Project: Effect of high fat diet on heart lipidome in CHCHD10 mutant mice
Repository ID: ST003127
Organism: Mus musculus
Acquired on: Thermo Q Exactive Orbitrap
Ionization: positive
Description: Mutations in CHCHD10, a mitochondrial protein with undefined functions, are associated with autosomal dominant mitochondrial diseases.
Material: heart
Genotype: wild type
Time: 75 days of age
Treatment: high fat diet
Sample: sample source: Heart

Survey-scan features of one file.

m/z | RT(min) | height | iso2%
969.4837 | 9.82 | 2.1e6 | 15
942.5466 | 9.82 | 1.5e6 | 16
963.4714 | 9.82 | 8.9e5 | 20
991.4659 | 9.82 | 7.6e5 | 14
985.4533 | 9.82 | 5.8e5 | 16
889.4994 | 9.82 | 4.3e5 | 17
610.4888 | 9.84 | 7.6e5 | 7
566.4634 | 10.09 | 5.4e5 | 6
565.3652 | 10.11 | 7.5e5 | -
543.3834 | 10.11 | 5.9e5 | 6
413.3198 | 10.11 | 3.7e5 | -
569.3989 | 10.13 | 1.7e6 | 5
822.5643 | 10.13 | 7.0e5 | -
591.3807 | 10.15 | 2.1e6 | 5
310.3105 | 10.15 | 1.6e6 | 3
439.3354 | 10.15 | 8.9e5 | 4
471.3010 | 10.17 | 3.8e5 | -
838.5597 | 10.21 | 5.5e5 | -
820.5490 | 10.21 | 3.8e5 | -
538.4237 | 10.23 | 6.0e5 | 6
510.4522 | 10.30 | 2.6e6 | 6
702.2140 | 10.32 | 4.5e5 | 45
823.5678 | 10.32 | 3.5e5 | -
484.4363 | 10.36 | 5.2e6 | 6
774.5647 | 10.36 | 8.2e5 | 12
381.2976 | 10.36 | 4.9e5 | -
522.4368 | 10.36 | 3.4e5 | -
796.5470 | 10.38 | 4.4e5 | -
380.2094 | 10.38 | 3.5e5 | 42
456.2898 | 10.40 | 4.2e5 | -
437.2589 | 10.40 | 3.6e5 | -
298.2741 | 10.42 | 4.1e5 | -
494.3606 | 10.46 | 3.7e6 | 4
516.3428 | 10.46 | 1.2e6 | 6
800.5798 | 10.46 | 3.9e5 | 16
814.5597 | 10.46 | 3.6e5 | -
927.5359 | 10.48 | 4.5e5 | 19
538.3247 | 10.48 | 3.7e5 | -
319.2995 | 10.52 | 7.3e5 | -
336.3260 | 10.54 | 4.1e6 | 3
